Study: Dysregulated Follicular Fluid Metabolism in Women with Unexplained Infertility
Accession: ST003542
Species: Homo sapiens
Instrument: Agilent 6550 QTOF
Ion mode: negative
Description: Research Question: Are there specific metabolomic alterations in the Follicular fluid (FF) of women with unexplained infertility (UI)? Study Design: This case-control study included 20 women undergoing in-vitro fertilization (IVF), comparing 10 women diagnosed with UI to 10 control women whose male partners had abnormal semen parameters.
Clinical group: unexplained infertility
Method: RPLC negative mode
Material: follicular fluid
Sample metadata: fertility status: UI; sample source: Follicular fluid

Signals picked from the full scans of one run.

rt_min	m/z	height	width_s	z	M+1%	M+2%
17.83	221.923	3.4e2	10	-	-	-
17.83	112.920	3.3e2	15	-	-	-
17.85	268.795	9.0e2	111	-	-	-
17.85	262.850	3.8e2	16	-	-	-
17.85	272.862	2.8e2	11	-	-	-
17.86	348.881	7.6e2	83	-	-	-
17.86	121.026	5.9e2	22	-	-	-
17.86	134.985	3.0e2	14	-	-	-
17.88	178.972	1.2e3	5	-	-	-
17.88	183.910	4.2e2	7	-	-	-
17.88	230.875	4.0e2	10	-	-	-
17.88	114.929	3.8e2	10	-	-	-
17.88	320.735	3.6e2	8	-	-	-
17.88	290.869	2.8e2	7	-	-	-
17.90	159.850	7.6e2	11	-	-	-
17.90	267.844	4.7e2	9	-	-	-
17.90	284.994	3.8e2	66	-	-	-
17.93	222.841	8.8e2	16	-	-	-
17.93	220.980	7.0e2	29	-	-	-
17.93	252.988	4.5e2	13	-	-	-
17.95	252.889	7.7e2	23	-	-	-
17.95	261.809	4.6e2	7	-	-	-
17.95	206.862	4.2e2	5	-	-	-
17.95	126.877	4.0e2	13	-	-	-
17.96	332.911	7.6e2	79	-	-	-
17.96	159.843	7.2e2	13	-	-	-
17.96	254.764	3.9e2	12	-	-	-
17.98	230.839	5.6e2	23	-	-	-
17.98	292.897	5.5e2	15	-	-	-
18.04	202.824	5.9e2	30	-	-	-
18.04	178.896	4.4e2	13	-	-	-
18.04	136.909	4.3e2	17	-	-	-
18.04	221.923	3.4e2	9	-	-	-
18.04	138.982	3.2e2	22	-	-	-
18.06	124.887	6.0e2	26	-	-	-
18.06	208.980	3.8e2	21	-	-	-
18.06	142.912	3.2e2	11	-	-	-
18.07	260.782	7.7e2	6	-	-	-
18.07	256.819	7.3e2	16	-	-	-
18.07	331.914	7.1e2	69	-	-	-
18.07	188.978	4.9e2	26	-	-	-
18.07	230.981	4.2e2	7	-	-	-
18.07	224.993	3.8e2	12	-	-	-
18.07	114.926	3.0e2	12	-	-	-
18.09	258.916	6.7e2	30	-	-	-
18.09	208.853	4.4e2	6	-	-	-
18.09	135.892	4.3e2	29	-	-	-
18.09	338.892	3.6e2	12	-	-	-
18.11	216.913	5.9e2	13	-	-	-
18.11	206.858	3.3e2	7	-	-	-
18.11	226.991	2.9e2	7	-	-	-
18.12	172.876	8.1e2	61	-	-	-
18.12	159.849	5.7e2	12	-	-	-
18.12	214.850	4.9e2	6	-	-	-
18.12	284.264	3.2e2	6	-	-	-
18.14	278.881	4.9e2	17	-	-	-
18.14	310.907	4.4e2	18	-	-	-
18.14	258.995	3.9e2	9	-	-	-
18.16	228.952	6.4e2	15	-	-	-
18.16	182.984	4.8e2	11	-	-	-
18.16	117.923	4.6e2	10	-	-	-
18.16	317.824	4.2e2	24	-	-	-
18.16	174.994	3.6e2	11	-	-	-
18.17	186.911	3.9e2	5	-	-	-
18.17	264.984	2.6e2	9	-	-	-
18.19	228.841	1.1e3	40	-	-	-
18.19	268.791	6.6e2	10	-	-	-
18.19	112.919	3.4e2	12	-	-	-
18.23	162.996	7.4e2	20	-	-	-
18.23	176.993	4.0e2	22	-	-	-
18.25	176.958	4.3e2	9	-	-	-
18.25	310.910	4.1e2	10	-	-	-
18.25	126.999	3.7e2	24	-	-	-
18.27	132.865	1.2e3	10	-	-	-
18.27	181.893	5.1e2	76	-	-	-
18.28	190.888	6.9e2	12	-	-	-
18.28	260.926	6.7e2	42	-	-	-
18.30	138.917	1.2e3	63	-	-	-
18.30	168.830	9.4e2	7	-	-	-
18.30	238.890	5.8e2	33	-	-	-
18.30	121.026	4.0e2	9	-	-	-
18.30	322.733	3.9e2	12	-	-	-
18.30	158.975	3.5e2	11	-	-	-
18.32	170.880	1.9e3	49	-	-	-
18.32	235.930	6.5e2	9	-	-	-
18.33	177.842	9.5e2	18	-	-	-
18.33	279.851	6.6e2	55	-	-	-
18.33	214.923	6.3e2	35	-	-	-
18.33	296.945	5.7e2	67	-	-	-
18.33	252.887	4.5e2	8	-	-	-
18.33	155.904	4.1e2	7	-	-	-
18.35	140.952	7.1e2	32	-	-	-
18.35	236.924	5.7e2	9	-	-	-
18.37	356.913	6.9e2	123	-	-	-
18.37	170.831	6.3e2	17	-	-	-
18.37	256.948	5.2e2	21	-	-	-
18.38	236.906	7.9e2	5	-	-	-
18.38	258.757	6.4e2	32	-	-	-
18.38	170.985	6.3e2	21	-	-	-
18.38	234.856	4.6e2	34	-	-	-
18.38	110.922	3.3e2	11	-	-	-
18.42	232.923	9.1e2	13	-	-	-
18.42	230.838	6.6e2	16	-	-	-
18.42	154.988	6.2e2	64	-	-	-
18.43	270.859	4.8e2	8	-	-	-
18.43	145.879	4.8e2	14	-	-	-
18.43	244.982	4.7e2	8	-	-	-
18.43	112.921	3.9e2	12	-	-	-
18.45	132.865	1.1e3	13	-	-	-
18.45	168.988	4.3e2	11	-	-	-
18.47	208.931	9.9e2	84	-	-	-
18.47	204.821	8.5e2	50	-	-	-
18.47	196.981	4.3e2	10	-	-	-
18.48	159.855	6.5e2	15	-	-	-
18.48	220.975	4.8e2	8	-	-	-
18.50	228.955	7.0e2	12	-	-	-
18.50	209.829	6.4e2	74	-	-	-
18.50	142.911	4.6e2	16	-	-	-
18.50	284.262	2.9e2	13	-	-	-
18.52	260.780	8.9e2	30	-	-	-
18.52	190.888	5.9e2	12	-	-	-
18.52	176.957	4.6e2	14	-	-	-
18.52	310.909	4.1e2	42	-	-	-
18.55	254.765	8.5e2	74	-	-	-
18.55	216.916	7.8e2	39	-	-	-
18.55	288.871	4.6e2	34	-	-	-
18.55	130.964	4.1e2	25	-	-	-
18.55	278.880	3.4e2	15	-	-	-
18.57	134.911	6.8e2	13	-	-	-
18.57	220.979	5.9e2	17	-	-	-
18.59	346.884	1.3e3	185	-	-	-
18.59	110.922	6.9e2	17	-	-	-
18.59	281.244	6.0e2	24	-	-	-
18.59	235.928	5.7e2	56	-	-	-
18.59	248.919	4.3e2	13	-	-	-
18.59	158.977	4.2e2	11	-	-	-
18.59	155.903	3.5e2	10	-	-	-
18.59	168.918	2.8e2	7	-	-	-
18.59	157.903	2.8e2	10	-	-	-
18.62	270.794	6.4e2	67	-	-	-
18.64	266.792	8.4e2	38	-	-	-
18.64	228.958	5.9e2	25	-	-	-
18.64	206.818	4.0e2	53	-	-	-
18.64	194.984	3.8e2	13	-	-	-
18.65	141.865	6.5e2	8	-	-	-
18.65	178.953	6.3e2	18	-	-	-
18.65	144.988	4.5e2	23	-	-	-
18.65	133.884	4.4e2	24	-	-	-
18.67	264.776	1.2e3	79	-	-	-
18.67	258.759	7.8e2	29	-	-	-
18.71	232.923	1.0e3	11	-	-	-
18.71	246.996	4.9e2	15	-	-	-
18.71	135.893	4.4e2	10	-	-	-
18.71	276.986	3.0e2	12	-	-	-
18.72	187.869	6.9e2	49	-	-	-
18.72	224.992	5.4e2	31	-	-	-
18.72	178.988	5.2e2	13	-	-	-
18.72	312.904	4.8e2	7	-	-	-
18.72	175.917	3.2e2	15	-	-	-
18.72	314.720	3.1e2	14	-	-	-
18.74	260.781	1.0e3	56	-	-	-
18.74	202.914	6.2e2	24	-	-	-
18.74	130.964	3.8e2	6	-	-	-
18.74	138.940	3.2e2	11	-	-	-
18.76	141.886	2.5e3	110	-	-	-
18.76	151.915	4.5e2	7	-	-	-
18.76	130.920	4.0e2	6	-	-	-
18.77	170.830	6.9e2	18	-	-	-
18.77	210.943	6.7e2	13	-	-	-
18.77	148.946	5.8e2	99	-	-	-
18.77	127.000	4.4e2	9	-	-	-
18.77	271.905	4.1e2	29	-	-	-
18.77	215.864	4.0e2	17	-	-	-
18.77	254.982	3.2e2	7	-	-	-
18.81	158.917	8.7e2	32	-	-	-
18.81	196.921	5.0e2	14	-	-	-
18.81	142.913	4.0e2	27	-	-	-
18.83	218.926	1.1e3	57	-	-	-
18.83	140.954	5.3e2	11	-	-	-
18.83	264.984	4.1e2	17	-	-	-
18.83	128.993	3.2e2	19	-	-	-
18.84	256.762	1.1e3	69	-	-	-
18.84	112.902	8.3e2	53	-	-	-
18.84	159.843	7.8e2	44	-	-	-
18.84	121.026	4.4e2	10	-	-	-
18.84	264.852	3.4e2	12	-	-	-
18.86	138.915	9.9e2	30	-	-	-
18.86	218.984	7.4e2	29	-	-	-
18.86	236.900	6.9e2	16	-	-	-
18.86	202.797	6.0e2	26	-	-	-
18.86	126.900	5.3e2	98	-	-	-
18.86	320.737	4.7e2	47	-	-	-
18.86	206.864	3.7e2	9	-	-	-
18.86	186.912	3.3e2	10	-	-	-
18.86	334.991	3.1e2	6	-	-	-
18.86	185.947	2.7e2	12	-	-	-
18.88	202.825	6.2e2	67	-	-	-
18.88	214.921	5.8e2	19	-	-	-
18.88	261.808	5.7e2	24	-	-	-
18.88	140.951	4.9e2	19	-	-	-
18.88	180.854	4.1e2	7	-	-	-
18.89	141.866	9.1e2	9	-	-	-
18.89	279.851	5.9e2	34	-	-	-
18.89	256.948	5.7e2	29	-	-	-
18.89	312.907	5.5e2	18	-	-	-
18.89	232.978	3.2e2	11	-	-	-
18.93	159.855	6.5e2	10	-	-	-
18.93	214.851	4.9e2	26	-	-	-
18.93	246.977	3.6e2	8	-	-	-
18.95	180.985	1.1e3	23	-	-	-
18.95	258.759	8.1e2	14	-	-	-
18.95	228.955	7.7e2	12	-	-	-
18.96	250.898	6.2e2	23	-	-	-
18.96	306.932	5.2e2	24	-	-	-
18.96	176.956	3.9e2	16	-	-	-
18.96	323.006	3.5e2	6	-	-	-
19.00	138.917	1.3e3	54	-	-	-
19.00	276.987	5.6e2	11	-	-	-
19.00	288.871	5.4e2	21	-	-	-
19.00	151.916	4.5e2	11	-	-	-
19.00	279.228	4.5e2	45	-	-	-
19.00	202.912	4.5e2	16	-	-	-
19.00	284.262	2.8e2	10	-	-	-
19.00	300.983	2.7e2	8	-	-	-
19.01	130.963	4.9e2	24	-	-	-
19.01	212.856	4.7e2	19	-	-	-
19.01	261.810	4.5e2	15	-	-	-
19.01	176.990	3.7e2	7	-	-	-
19.03	230.839	6.2e2	8	-	-	-
19.03	228.844	6.1e2	16	-	-	-
19.03	281.244	6.0e2	26	-	-	-
19.03	317.824	4.0e2	38	-	-	-
19.05	256.818	8.5e2	75	-	-	-
19.05	242.983	7.1e2	42	-	-	-
19.05	260.925	7.1e2	30	-	-	-
19.05	312.900	4.9e2	12	-	-	-
19.05	256.232	3.8e2	11	-	-	-
19.06	252.938	1.0e3	69	-	-	-
19.06	236.924	5.6e2	13	-	-	-
19.06	258.996	3.7e2	12	-	-	-
19.06	262.988	3.1e2	9	-	-	-
19.06	112.919	2.8e2	19	-	-	-
19.08	264.987	4.7e2	20	-	-	-
19.08	214.920	4.5e2	16	-	-	-
19.08	308.994	3.6e2	12	-	-	-
19.08	226.986	3.0e2	10	-	-	-
19.08	166.989	2.9e2	5	-	-	-
19.12	266.794	9.0e2	37	-	-	-
19.12	258.815	7.7e2	76	-	-	-
19.12	216.918	6.5e2	14	-	-	-
19.12	298.902	4.4e2	20	-	-	-
19.14	236.895	5.2e2	22	-	-	-
19.14	182.984	4.5e2	12	-	-	-
19.14	284.995	3.8e2	7	-	-	-
19.14	252.987	3.5e2	10	-	-	-
19.15	291.002	4.3e2	12	-	-	-
19.17	159.848	8.6e2	12	-	-	-
19.17	226.992	4.5e2	15	-	-	-
19.17	181.834	4.3e2	16	-	-	-
19.17	314.874	3.8e2	18	-	-	-
19.17	268.849	3.7e2	12	-	-	-
19.17	208.862	3.7e2	10	-	-	-
19.17	133.885	3.3e2	10	-	-	-
19.20	170.830	8.9e2	34	-	-	-
19.20	232.923	8.5e2	30	-	-	-
19.20	286.874	6.3e2	41	-	-	-
19.20	250.894	6.0e2	17	-	-	-
19.22	159.857	8.3e2	16	-	-	-
19.22	168.832	7.1e2	10	-	-	-
19.22	348.881	6.5e2	42	-	-	-
19.22	210.839	4.4e2	46	-	-	-
19.24	154.987	6.3e2	16	-	-	-
19.24	220.974	5.7e2	10	-	-	-
19.24	306.929	5.3e2	8	-	-	-
19.24	190.889	5.2e2	11	-	-	-
19.24	143.862	4.8e2	11	-	-	-
19.24	246.994	4.0e2	16	-	-	-
19.24	198.995	3.8e2	15	-	-	-
19.25	132.865	1.1e3	14	-	-	-
19.25	222.840	8.4e2	70	-	-	-
19.25	159.841	7.0e2	23	-	-	-
19.25	168.987	4.5e2	19	-	-	-
19.27	192.882	9.4e2	35	-	-	-
19.27	263.847	5.3e2	34	-	-	-
19.27	200.953	5.0e2	17	-	-	-
19.27	312.876	4.6e2	10	-	-	-
19.27	187.865	4.2e2	17	-	-	-
19.27	248.918	4.1e2	10	-	-	-
19.29	218.982	6.4e2	18	-	-	-
19.29	279.229	5.3e2	11	-	-	-
19.30	265.845	8.0e2	28	-	-	-
19.30	216.915	5.7e2	8	-	-	-
19.30	206.863	3.6e2	15	-	-	-
19.30	340.997	3.6e2	8	-	-	-
19.30	166.987	3.1e2	12	-	-	-
19.30	176.957	2.6e2	6	-	-	-
19.32	208.930	1.2e3	93	-	-	-
19.32	165.833	8.0e2	39	-	-	-
19.32	250.898	5.8e2	8	-	-	-
19.32	206.819	3.7e2	7	-	-	-
19.34	212.890	9.6e2	122	-	-	-
19.34	182.983	4.9e2	37	-	-	-
19.35	214.922	5.8e2	17	-	-	-
19.35	281.242	5.4e2	6	-	-	-
19.35	145.880	3.7e2	25	-	-	-
19.35	236.977	3.0e2	7	-	-	-
19.37	232.980	5.3e2	43	-	-	-
19.37	140.951	5.1e2	39	-	-	-
19.37	164.995	3.0e2	13	-	-	-
19.40	220.980	6.7e2	31	-	-	-
19.40	202.800	5.6e2	39	-	-	-
19.40	358.987	3.1e2	11	-	-	-
19.42	154.944	1.5e3	8	-	-	-
19.42	176.914	1.3e3	21	-	-	-
19.42	232.926	9.9e2	17	-	-	-
19.42	229.869	6.1e2	33	-	-	-
19.42	196.982	5.7e2	13	-	-	-
19.42	194.984	5.4e2	65	-	-	-
19.42	181.834	3.5e2	11	-	-	-
19.42	267.002	3.4e2	11	-	-	-
19.44	157.904	5.2e2	56	-	-	-
19.44	310.911	3.4e2	7	-	-	-
19.44	292.896	3.3e2	8	-	-	-
19.45	186.869	9.3e2	88	-	-	-
19.45	178.976	9.1e2	20	-	-	-
19.45	176.833	7.3e2	28	-	-	-
19.45	278.935	5.5e2	28	-	-	-
19.45	252.891	4.6e2	7	-	-	-
19.47	250.897	5.1e2	10	-	-	-
19.47	142.913	4.5e2	17	-	-	-
19.49	190.886	5.4e2	9	-	-	-
19.50	134.913	1.0e3	83	-	-	-
19.50	242.979	6.1e2	11	-	-	-
19.50	203.828	4.4e2	10	-	-	-
19.50	118.924	2.6e2	7	-	-	-
19.52	170.881	6.1e2	53	-	-	-
19.52	180.855	5.9e2	29	-	-	-
19.52	254.983	4.8e2	15	-	-	-
19.52	279.851	3.8e2	20	-	-	-
19.54	178.953	7.8e2	32	-	-	-
19.54	208.982	3.7e2	9	-	-	-
19.54	206.864	3.4e2	11	-	-	-
19.54	180.849	3.1e2	11	-	-	-
19.55	185.872	7.4e2	85	-	-	-
19.55	133.884	4.0e2	10	-	-	-
19.55	144.987	3.8e2	20	-	-	-
19.57	187.869	5.9e2	16	-	-	-
19.57	146.983	5.4e2	49	-	-	-
19.57	288.871	4.8e2	20	-	-	-
19.57	135.892	4.6e2	43	-	-	-
19.57	320.737	4.4e2	6	-	-	-
19.57	268.978	3.0e2	13	-	-	-
19.61	218.923	8.3e2	10	-	-	-
19.61	200.957	5.4e2	14	-	-	-
19.61	171.015	5.2e2	29	-	-	-
19.61	121.026	4.3e2	63	-	-	-
19.62	254.934	2.0e3	156	-	-	-
19.62	224.992	5.1e2	42	-	-	-
19.62	190.888	4.1e2	6	-	-	-
19.64	238.890	3.8e2	19	-	-	-
19.66	228.956	7.6e2	46	-	-	-
19.66	202.824	7.5e2	28	-	-	-
19.66	216.918	7.0e2	20	-	-	-
19.66	176.832	6.4e2	11	-	-	-
19.66	291.000	2.8e2	15	-	-	-
19.67	208.841	4.7e2	9	-	-	-
19.67	212.967	3.5e2	16	-	-	-
19.69	177.841	6.9e2	54	-	-	-
19.69	228.984	6.1e2	6	-	-	-
19.69	256.949	5.8e2	26	-	-	-
19.71	250.898	6.3e2	12	-	-	-
19.71	150.979	3.5e2	7	-	-	-
19.74	266.774	5.5e2	11	-	-	-
19.74	226.989	4.1e2	6	-	-	-
19.74	176.994	3.2e2	8	-	-	-
19.76	154.949	1.4e3	11	-	-	-
19.76	258.916	1.0e3	63	-	-	-
19.76	260.782	8.8e2	67	-	-	-
19.76	332.912	8.3e2	69	-	-	-
19.76	229.871	4.3e2	25	-	-	-
19.76	124.888	3.9e2	9	-	-	-
19.76	140.992	3.2e2	21	-	-	-
19.79	218.927	1.1e3	34	-	-	-
19.81	152.973	1.0e3	9	-	-	-
19.81	196.940	4.4e2	25	-	-	-
19.81	200.995	3.6e2	9	-	-	-
19.82	117.925	8.7e2	11	-	-	-
19.82	228.847	5.6e2	21	-	-	-
19.82	190.887	4.6e2	9	-	-	-
19.82	261.808	3.1e2	6	-	-	-
19.84	212.885	5.6e2	6	-	-	-
19.84	143.862	4.5e2	8	-	-	-
19.84	240.989	4.2e2	15	-	-	-
19.86	168.831	9.2e2	95	-	-	-
19.86	176.913	8.1e2	43	-	-	-
19.86	356.913	5.9e2	43	-	-	-
19.86	136.860	5.2e2	46	-	-	-
19.86	214.993	5.0e2	9	-	-	-
19.86	248.993	4.7e2	16	-	-	-
19.86	190.851	3.4e2	11	-	-	-
